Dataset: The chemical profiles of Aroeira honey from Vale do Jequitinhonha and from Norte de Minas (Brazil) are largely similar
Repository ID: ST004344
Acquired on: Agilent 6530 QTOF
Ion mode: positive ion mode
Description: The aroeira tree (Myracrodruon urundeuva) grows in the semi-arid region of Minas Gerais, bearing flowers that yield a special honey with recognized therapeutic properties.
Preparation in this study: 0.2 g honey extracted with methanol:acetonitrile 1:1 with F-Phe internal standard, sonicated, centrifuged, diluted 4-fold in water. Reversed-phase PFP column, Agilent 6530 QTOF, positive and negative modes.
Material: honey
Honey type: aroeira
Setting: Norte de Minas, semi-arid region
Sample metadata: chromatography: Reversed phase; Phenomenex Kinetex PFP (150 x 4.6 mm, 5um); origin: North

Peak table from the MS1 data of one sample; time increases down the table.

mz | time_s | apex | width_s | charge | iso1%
162.112 | 466 | 1.3e3 | 11 | - | -
123.101 | 466 | 1.2e3 | 5 | - | -
323.130 | 466 | 1.1e3 | 7 | - | -
141.003 | 466 | 1.0e3 | 18 | - | -
165.054 | 466 | 9.8e2 | 7 | - | -
429.240 | 466 | 9.6e2 | 25 | - | -
153.138 | 467 | 2.9e3 | 35 | - | -
231.122 | 467 | 1.1e3 | 5 | - | -
376.080 | 467 | 9.9e2 | 4 | - | -
309.098 | 467 | 2.4e3 | 7 | - | -
146.060 | 467 | 2.1e3 | 6 | - | -
367.148 | 467 | 1.1e3 | 6 | - | -
165.902 | 467 | 9.7e2 | 5 | - | -
310.096 | 468 | 1.2e3 | 11 | - | -
217.105 | 468 | 9.8e2 | 5 | - | -
135.081 | 469 | 1.2e3 | 7 | - | -
109.071 | 469 | 9.6e2 | 4 | - | -
247.108 | 469 | 3.2e3 | 5 | - | -
166.958 | 470 | 1.3e3 | 10 | - | -
115.929 | 470 | 1.0e3 | 3 | - | -
120.955 | 470 | 1.4e3 | 9 | - | -
253.109 | 470 | 1.2e3 | 4 | - | -
122.056 | 470 | 9.8e2 | 8 | - | -
333.102 | 471 | 2.8e3 | 6 | - | -
175.086 | 471 | 1.3e3 | 7 | - | -
264.122 | 471 | 1.0e3 | 4 | - | -
257.092 | 471 | 1.5e3 | 4 | - | -
303.172 | 471 | 1.2e3 | 6 | - | -
253.105 | 471 | 1.2e3 | 5 | - | -
208.096 | 471 | 9.6e2 | 9 | - | -
234.146 | 471 | 9.6e2 | 14 | - | -
240.943 | 472 | 2.9e3 | 167 | - | -
338.140 | 472 | 1.1e3 | 6 | - | -
275.110 | 472 | 2.4e3 | 11 | - | -
151.112 | 472 | 1.0e3 | 6 | - | -
194.118 | 473 | 1.0e3 | 3 | - | -
261.044 | 473 | 9.9e2 | 5 | - | -
141.958 | 473 | 1.2e3 | 16 | - | -
265.022 | 474 | 1.3e3 | 10 | - | -
124.039 | 474 | 1.0e3 | 8 | - | -
225.111 | 474 | 1.7e3 | 4 | - | -
122.970 | 475 | 1.1e3 | 6 | - | -
341.268 | 475 | 1.0e3 | 10 | - | -
146.060 | 475 | 1.6e3 | 5 | - | -
126.969 | 475 | 1.4e3 | 6 | - | -
136.984 | 476 | 9.6e2 | 5 | - | -
479.167 | 476 | 1.9e3 | 4 | - | -
154.975 | 476 | 1.0e3 | 22 | - | -
192.103 | 476 | 9.5e2 | 10 | - | -
387.160 | 477 | 1.8e3 | 3 | - | -
137.964 | 477 | 1.4e3 | 17 | - | -
338.144 | 477 | 1.3e3 | 13 | - | -
349.139 | 477 | 4.3e3 | 9 | 1 | 18
231.120 | 477 | 3.1e3 | 16 | - | -
108.057 | 477 | 3.0e3 | 5 | - | -
120.056 | 477 | 2.7e3 | 4 | - | -
371.168 | 477 | 2.6e3 | 4 | - | -
138.093 | 477 | 2.0e3 | 4 | - | -
119.048 | 477 | 1.7e3 | 5 | - | -
166.959 | 477 | 1.0e3 | 12 | - | -
245.128 | 477 | 9.8e2 | 5 | - | -
311.099 | 477 | 9.8e2 | 3 | - | -
319.129 | 478 | 3.8e3 | 17 | 1 | 29
234.044 | 478 | 3.1e3 | 4 | - | -
501.158 | 478 | 2.9e3 | 4 | - | -
218.080 | 478 | 2.3e3 | 5 | - | -
365.106 | 478 | 1.8e3 | 6 | - | -
429.132 | 478 | 1.4e3 | 4 | - | -
359.125 | 478 | 1.3e3 | 6 | - | -
124.079 | 478 | 1.2e3 | 10 | - | -
240.061 | 478 | 4.3e3 | 4 | - | -
107.049 | 478 | 3.2e3 | 4 | - | -
360.107 | 478 | 2.5e3 | 7 | 1 | 29
117.057 | 478 | 1.5e3 | 5 | - | -
152.078 | 478 | 1.2e3 | 4 | - | -
323.160 | 479 | 3.1e3 | 5 | - | -
305.149 | 479 | 2.8e3 | 4 | - | -
279.159 | 479 | 1.8e3 | 20 | - | -
122.966 | 479 | 1.4e3 | 6 | - | -
391.207 | 479 | 1.2e3 | 9 | - | -
123.098 | 479 | 1.2e3 | 12 | - | -
229.098 | 479 | 1.3e3 | 8 | - | -
217.104 | 479 | 1.1e3 | 16 | - | -
331.132 | 479 | 1.1e3 | 4 | - | -
314.161 | 480 | 1.6e3 | 13 | - | -
273.184 | 480 | 1.5e3 | 7 | - | -
185.108 | 480 | 1.3e3 | 4 | - | -
217.108 | 480 | 1.1e3 | 9 | - | -
244.942 | 480 | 2.0e3 | 99 | - | -
133.929 | 480 | 1.5e3 | 7 | - | -
127.039 | 482 | 1.8e3 | 7 | - | -
330.185 | 482 | 1.1e3 | 6 | - | -
296.150 | 482 | 2.3e3 | 5 | 1 | 18
302.193 | 482 | 1.4e3 | 3 | - | -
289.091 | 482 | 1.2e3 | 19 | - | -
138.964 | 482 | 1.2e3 | 20 | - | -
126.950 | 483 | 1.2e3 | 22 | - | -
279.162 | 483 | 1.2e3 | 4 | - | -
194.117 | 483 | 1.0e3 | 17 | - | -
228.103 | 483 | 1.5e3 | 4 | - | -
246.111 | 483 | 1.2e3 | 6 | - | -
309.097 | 484 | 3.3e3 | 5 | 1 | 18
141.960 | 484 | 1.5e3 | 9 | - | -
165.054 | 484 | 1.5e3 | 6 | - | -
340.136 | 484 | 1.5e3 | 6 | - | -
122.969 | 484 | 1.2e3 | 8 | - | -
296.148 | 484 | 1.2e3 | 6 | 1 | 34
158.153 | 484 | 1.1e3 | 2 | - | -
258.075 | 484 | 2.7e3 | 3 | - | -
149.055 | 484 | 1.7e3 | 3 | - | -
225.111 | 484 | 1.3e3 | 5 | - | -
295.122 | 485 | 1.3e3 | 5 | - | -
216.980 | 485 | 1.2e3 | 25 | - | -
127.074 | 485 | 1.0e3 | 17 | - | -
133.927 | 485 | 2.2e3 | 52 | - | -
178.086 | 485 | 2.2e3 | 5 | - | -
238.107 | 485 | 1.7e3 | 4 | - | -
128.143 | 485 | 1.2e3 | 6 | - | -
390.184 | 485 | 1.1e3 | 7 | - | -
297.240 | 486 | 3.3e3 | 9 | 1 | 21
132.081 | 486 | 2.9e3 | 5 | - | -
151.030 | 486 | 1.5e3 | 4 | - | -
158.155 | 486 | 1.3e3 | 7 | - | -
530.207 | 486 | 1.3e3 | 11 | - | -
371.314 | 486 | 1.2e3 | 13 | - | -
105.033 | 486 | 1.1e3 | 18 | - | -
137.132 | 486 | 1.0e3 | 7 | - | -
121.029 | 486 | 4.0e3 | 4 | - | -
329.173 | 486 | 3.1e3 | 8 | - | -
315.158 | 486 | 2.2e3 | 16 | - | -
353.303 | 486 | 1.5e3 | 30 | - | -
363.116 | 486 | 1.2e3 | 5 | - | -
579.288 | 486 | 1.0e3 | 9 | - | -
279.157 | 487 | 2.1e3 | 10 | - | -
367.153 | 487 | 1.9e3 | 4 | - | -
441.801 | 487 | 1.3e3 | 23 | - | -
140.956 | 487 | 9.8e2 | 9 | - | -
227.125 | 487 | 1.7e3 | 6 | - | -
178.131 | 487 | 1.1e3 | 8 | - | -
104.049 | 487 | 1.1e3 | 6 | - | -
242.093 | 488 | 3.7e3 | 3 | - | -
223.063 | 488 | 1.1e3 | 11 | - | -
368.106 | 488 | 9.9e2 | 4 | - | -
301.184 | 488 | 2.3e3 | 4 | - | -
246.107 | 488 | 9.6e2 | 9 | - | -
323.158 | 489 | 1.6e3 | 5 | - | -
122.967 | 489 | 1.4e3 | 5 | - | -
257.092 | 489 | 3.6e3 | 5 | - | -
152.904 | 489 | 1.2e3 | 22 | - | -
273.124 | 489 | 1.2e3 | 4 | - | -
118.919 | 490 | 3.1e3 | 45 | - | -
356.133 | 490 | 1.6e3 | 4 | - | -
279.162 | 490 | 1.6e3 | 4 | - | -
320.186 | 490 | 1.5e3 | 4 | - | -
167.033 | 490 | 1.2e3 | 8 | - | -
135.080 | 490 | 3.9e3 | 4 | - | -
266.139 | 490 | 2.2e3 | 5 | - | -
150.127 | 490 | 1.5e3 | 4 | - | -
217.105 | 490 | 1.1e3 | 9 | - | -
327.134 | 491 | 3.6e3 | 3 | - | -
201.105 | 491 | 2.7e3 | 5 | - | -
151.111 | 491 | 1.1e3 | 6 | - | -
341.268 | 491 | 9.8e2 | 10 | - | -
201.102 | 491 | 3.4e3 | 4 | - | -
144.102 | 491 | 1.4e3 | 4 | - | -
109.077 | 491 | 1.2e3 | 6 | - | -
391.284 | 492 | 3.2e3 | 79 | - | -
371.168 | 492 | 2.8e3 | 5 | 1 | 25
112.956 | 492 | 1.8e3 | 18 | - | -
153.138 | 492 | 1.6e3 | 6 | - | -
133.064 | 493 | 1.1e3 | 8 | - | -
289.118 | 493 | 9.8e2 | 7 | - | -
126.967 | 493 | 1.2e3 | 15 | - | -
451.166 | 493 | 1.1e3 | 4 | - | -
107.085 | 493 | 1.0e3 | 5 | - | -
347.127 | 494 | 1.5e3 | 8 | - | -
122.970 | 494 | 1.1e3 | 7 | - | -
225.110 | 494 | 3.6e3 | 8 | - | -
411.115 | 495 | 1.4e3 | 7 | - | -
152.981 | 495 | 1.3e3 | 39 | - | -
325.272 | 495 | 1.2e3 | 14 | - | -
123.081 | 495 | 1.1e3 | 17 | - | -
137.062 | 495 | 9.6e2 | 4 | - | -
303.134 | 495 | 4.1e3 | 6 | - | -
332.117 | 495 | 2.3e3 | 6 | - | -
132.081 | 495 | 1.9e3 | 7 | - | -
258.113 | 495 | 1.7e3 | 4 | - | -
205.097 | 495 | 1.1e3 | 7 | - | -
120.907 | 495 | 9.6e2 | 20 | - | -
321.145 | 496 | 3.9e3 | 8 | - | -
114.092 | 496 | 3.3e3 | 27 | - | -
218.066 | 496 | 2.2e3 | 8 | - | -
365.104 | 496 | 1.0e3 | 5 | - | -
134.940 | 496 | 1.2e3 | 11 | - | -
294.133 | 496 | 9.9e2 | 4 | - | -
276.124 | 497 | 2.5e3 | 8 | - | -
156.080 | 497 | 1.7e3 | 5 | - | -
146.060 | 497 | 3.9e3 | 5 | - | -
317.185 | 497 | 3.3e3 | 4 | 1 | 32
183.096 | 497 | 1.1e3 | 4 | - | -
211.087 | 497 | 1.1e3 | 5 | - | -
162.113 | 497 | 1.0e3 | 4 | - | -
230.100 | 498 | 2.1e3 | 8 | - | -
185.109 | 498 | 1.2e3 | 8 | - | -
135.045 | 498 | 2.2e3 | 5 | - | -
290.112 | 498 | 2.0e3 | 4 | - | -
257.187 | 498 | 1.2e3 | 4 | - | -
191.125 | 499 | 1.4e3 | 4 | - | -
382.148 | 499 | 1.3e3 | 7 | - | -
174.076 | 499 | 1.2e3 | 12 | - | -
341.264 | 499 | 1.1e3 | 13 | - | -
123.097 | 499 | 9.9e2 | 6 | - | -
227.121 | 499 | 1.2e3 | 5 | - | -
154.976 | 499 | 1.0e3 | 11 | - | -
355.187 | 500 | 2.5e3 | 4 | - | -
329.114 | 500 | 2.2e3 | 4 | - | -
208.108 | 500 | 1.3e3 | 3 | - | -
217.107 | 500 | 1.1e3 | 5 | - | -
144.101 | 500 | 1.4e3 | 4 | - | -
216.980 | 500 | 1.4e3 | 13 | - | -
410.136 | 500 | 1.2e3 | 2 | - | -
167.034 | 500 | 1.2e3 | 17 | - | -
114.949 | 500 | 1.2e3 | 10 | - | -
259.077 | 500 | 1.0e3 | 3 | - | -
141.959 | 501 | 1.3e3 | 32 | - | -
392.290 | 501 | 1.1e3 | 16 | - | -
123.116 | 501 | 1.1e3 | 41 | - | -
315.157 | 501 | 3.4e3 | 4 | 1 | 15
217.104 | 501 | 1.4e3 | 21 | - | -
122.968 | 501 | 1.2e3 | 6 | - | -
363.111 | 502 | 1.5e3 | 4 | - | -
255.268 | 502 | 1.3e3 | 4 | - | -
105.034 | 502 | 1.2e3 | 4 | - | -
201.120 | 502 | 1.1e3 | 3 | - | -
579.293 | 502 | 1.0e3 | 4 | 1 | 54
274.108 | 502 | 2.0e3 | 4 | - | -
261.043 | 502 | 1.3e3 | 6 | - | -
121.029 | 503 | 3.0e3 | 9 | - | -
267.122 | 503 | 2.4e3 | 4 | - | -
313.177 | 503 | 1.2e3 | 30 | - | -
273.223 | 503 | 9.9e2 | 5 | - | -
304.131 | 503 | 3.0e3 | 3 | - | -
166.958 | 503 | 1.7e3 | 2 | - | -
104.107 | 503 | 1.4e3 | 12 | - | -
201.116 | 504 | 1.1e3 | 6 | - | -
136.988 | 504 | 1.0e3 | 5 | - | -
121.101 | 504 | 1.0e3 | 5 | - | -
245.100 | 504 | 1.7e3 | 5 | - | -
289.117 | 504 | 1.4e3 | 5 | - | -
156.078 | 504 | 1.1e3 | 4 | - | -
283.175 | 505 | 1.8e3 | 6 | - | -
109.029 | 505 | 1.5e3 | 14 | - | -
109.065 | 505 | 1.1e3 | 3 | - | -
355.186 | 505 | 3.5e3 | 4 | - | -
279.136 | 505 | 2.3e3 | 4 | - | -
127.039 | 505 | 1.5e3 | 12 | - | -
123.097 | 505 | 1.1e3 | 3 | - | -
321.128 | 506 | 2.5e3 | 4 | 1 | 27
120.954 | 506 | 1.4e3 | 29 | - | -
400.151 | 506 | 1.3e3 | 3 | - | -
257.133 | 506 | 9.5e2 | 4 | - | -
231.120 | 506 | 1.1e3 | 8 | - | -
349.097 | 506 | 1.1e3 | 9 | - | -
371.313 | 507 | 1.4e3 | 5 | - | -
216.979 | 507 | 1.0e3 | 35 | - | -
190.123 | 507 | 4.3e3 | 4 | - | -
216.122 | 507 | 1.3e3 | 5 | - | -
509.176 | 507 | 1.2e3 | 6 | - | -
499.143 | 508 | 2.7e3 | 4 | 1 | 31
135.045 | 508 | 1.6e3 | 4 | - | -
109.069 | 508 | 1.1e3 | 4 | - | -
279.158 | 508 | 1.5e3 | 9 | - | -
135.116 | 508 | 1.2e3 | 9 | - | -
152.903 | 508 | 1.2e3 | 32 | - | -
137.060 | 509 | 1.8e3 | 5 | - | -
127.072 | 509 | 1.7e3 | 9 | - | -
507.265 | 509 | 1.3e3 | 4 | - | -
126.968 | 509 | 1.2e3 | 10 | - | -
325.269 | 509 | 1.0e3 | 8 | - | -
315.159 | 509 | 1.5e3 | 5 | - | -
333.146 | 509 | 9.9e2 | 5 | - | -
317.114 | 510 | 4.1e3 | 7 | 1 | 21
153.138 | 510 | 1.5e3 | 8 | - | -
116.070 | 510 | 1.2e3 | 10 | - | -
219.048 | 510 | 1.0e3 | 7 | - | -
128.143 | 510 | 9.7e2 | 26 | - | -
225.112 | 510 | 9.6e2 | 5 | - | -
303.138 | 510 | 1.6e3 | 9 | - | -
170.996 | 510 | 1.5e3 | 26 | - | -
337.141 | 510 | 1.2e3 | 6 | - | -
144.980 | 510 | 9.7e2 | 3 | - | -
207.032 | 511 | 1.4e3 | 13 | - | -
342.153 | 511 | 1.2e3 | 8 | - | -
122.056 | 511 | 1.1e3 | 9 | - | -
347.081 | 511 | 1.1e3 | 5 | - | -
463.170 | 511 | 9.6e2 | 5 | - | -
324.146 | 511 | 1.9e3 | 5 | - | -
245.102 | 511 | 1.2e3 | 10 | - | -
211.090 | 511 | 1.1e3 | 3 | - | -
325.118 | 512 | 4.2e3 | 4 | 1 | 23
241.099 | 512 | 1.6e3 | 3 | - | -
419.315 | 512 | 9.8e2 | 43 | - | -
171.056 | 513 | 1.8e3 | 3 | - | -
214.087 | 513 | 1.3e3 | 4 | - | -
463.172 | 513 | 1.0e3 | 10 | - | -
323.159 | 513 | 2.5e3 | 5 | - | -
169.078 | 513 | 2.3e3 | 4 | - | -
265.023 | 513 | 1.8e3 | 31 | - | -
128.050 | 513 | 1.2e3 | 7 | - | -
140.959 | 513 | 1.1e3 | 12 | - | -
116.932 | 514 | 2.0e3 | 15 | - | -
332.136 | 514 | 1.2e3 | 4 | - | -
161.106 | 514 | 3.3e3 | 5 | - | -
334.108 | 514 | 1.5e3 | 17 | - | -
135.079 | 514 | 1.4e3 | 4 | - | -
297.032 | 514 | 1.1e3 | 10 | - | -
551.381 | 514 | 1.0e3 | 5 | - | -
479.166 | 515 | 2.2e3 | 4 | 1 | 28
551.228 | 515 | 1.9e3 | 4 | 1 | 24
162.111 | 515 | 1.0e3 | 10 | - | -
341.020 | 515 | 9.9e2 | 4 | - | -
447.137 | 515 | 2.2e3 | 4 | 1 | 28
116.057 | 515 | 2.0e3 | 4 | - | -
127.055 | 515 | 2.0e3 | 5 | - | -
145.122 | 515 | 1.0e3 | 4 | - | -
111.089 | 515 | 1.0e3 | 11 | - | -
301.004 | 515 | 1.0e3 | 6 | - | -
538.155 | 515 | 9.6e2 | 3 | - | -
289.118 | 516 | 4.3e3 | 4 | 1 | 14
265.027 | 516 | 1.8e3 | 5 | - | -
294.994 | 516 | 1.6e3 | 3 | - | -
444.188 | 516 | 1.2e3 | 3 | - | -
469.119 | 516 | 1.2e3 | 3 | - | -
399.127 | 516 | 1.2e3 | 7 | - | -
289.053 | 516 | 1.1e3 | 5 | - | -
368.154 | 516 | 1.1e3 | 4 | - | -
425.144 | 516 | 9.8e2 | 4 | - | -
375.155 | 516 | 1.7e3 | 8 | - | -
103.054 | 516 | 1.6e3 | 6 | - | -
475.134 | 516 | 1.1e3 | 2 | - | -
365.107 | 517 | 1.6e3 | 24 | - | -
121.084 | 517 | 1.3e3 | 6 | - | -
123.100 | 517 | 1.2e3 | 19 | - | -
465.185 | 517 | 1.2e3 | 10 | - | -
157.002 | 517 | 1.1e3 | 5 | - | -
349.096 | 517 | 9.9e2 | 9 | - | -
533.214 | 518 | 1.0e3 | 5 | - | -
225.111 | 518 | 9.8e2 | 6 | - | -
275.050 | 519 | 2.4e3 | 15 | - | -
334.111 | 519 | 1.3e3 | 5 | - | -
104.108 | 519 | 1.1e3 | 14 | - | -
151.075 | 519 | 1.0e3 | 4 | - | -
100.933 | 519 | 1.7e3 | 28 | - | -
149.058 | 519 | 1.5e3 | 4 | - | -
129.104 | 519 | 9.7e2 | 8 | - | -
280.148 | 520 | 2.1e3 | 4 | - | -
340.164 | 520 | 1.2e3 | 3 | - | -
123.101 | 520 | 1.1e3 | 4 | - | -
243.941 | 520 | 1.1e3 | 10 | - | -
287.104 | 520 | 1.9e3 | 4 | - | -
126.968 | 520 | 1.4e3 | 23 | - | -
405.166 | 521 | 3.0e3 | 4 | - | -
267.120 | 521 | 1.0e3 | 5 | - | -
134.942 | 521 | 1.4e3 | 7 | - | -
256.108 | 522 | 2.3e3 | 4 | - | -
207.033 | 522 | 1.2e3 | 2 | - | -
345.042 | 522 | 1.1e3 | 11 | - | -
158.152 | 522 | 1.0e3 | 5 | - | -
105.069 | 523 | 1.5e3 | 7 | - | -
126.948 | 523 | 1.2e3 | 15 | - | -
136.112 | 523 | 1.2e3 | 26 | - | -
315.157 | 523 | 3.6e3 | 6 | 1 | 31
579.292 | 523 | 2.1e3 | 3 | - | -
245.079 | 523 | 1.8e3 | 4 | - | -
122.966 | 523 | 1.5e3 | 6 | - | -
129.054 | 523 | 1.4e3 | 4 | - | -
167.034 | 523 | 1.4e3 | 20 | - | -
223.100 | 523 | 1.3e3 | 6 | - | -
122.054 | 523 | 1.2e3 | 9 | - | -
163.038 | 523 | 1.1e3 | 2 | - | -
259.202 | 523 | 9.6e2 | 3 | - | -
161.060 | 524 | 3.9e3 | 6 | - | -
279.159 | 524 | 2.3e3 | 7 | - | -
261.045 | 524 | 1.9e3 | 3 | - | -
105.034 | 524 | 1.7e3 | 4 | - | -
341.267 | 524 | 1.3e3 | 5 | - | -
213.183 | 524 | 1.2e3 | 5 | - | -
363.111 | 524 | 1.1e3 | 7 | - | -
123.081 | 524 | 1.1e3 | 4 | - | -
429.239 | 524 | 1.0e3 | 15 | - | -
273.220 | 524 | 1.0e3 | 9 | - | -
297.240 | 524 | 4.2e3 | 9 | 1 | 19
179.069 | 524 | 1.6e3 | 6 | - | -
349.140 | 524 | 1.2e3 | 9 | - | -
325.275 | 524 | 1.2e3 | 5 | - | -
275.239 | 524 | 1.1e3 | 7 | - | -
133.102 | 524 | 1.1e3 | 8 | - | -
204.981 | 524 | 9.6e2 | 8 | - | -
373.183 | 525 | 4.4e3 | 4 | 1 | 27
273.184 | 525 | 1.6e3 | 10 | - | -
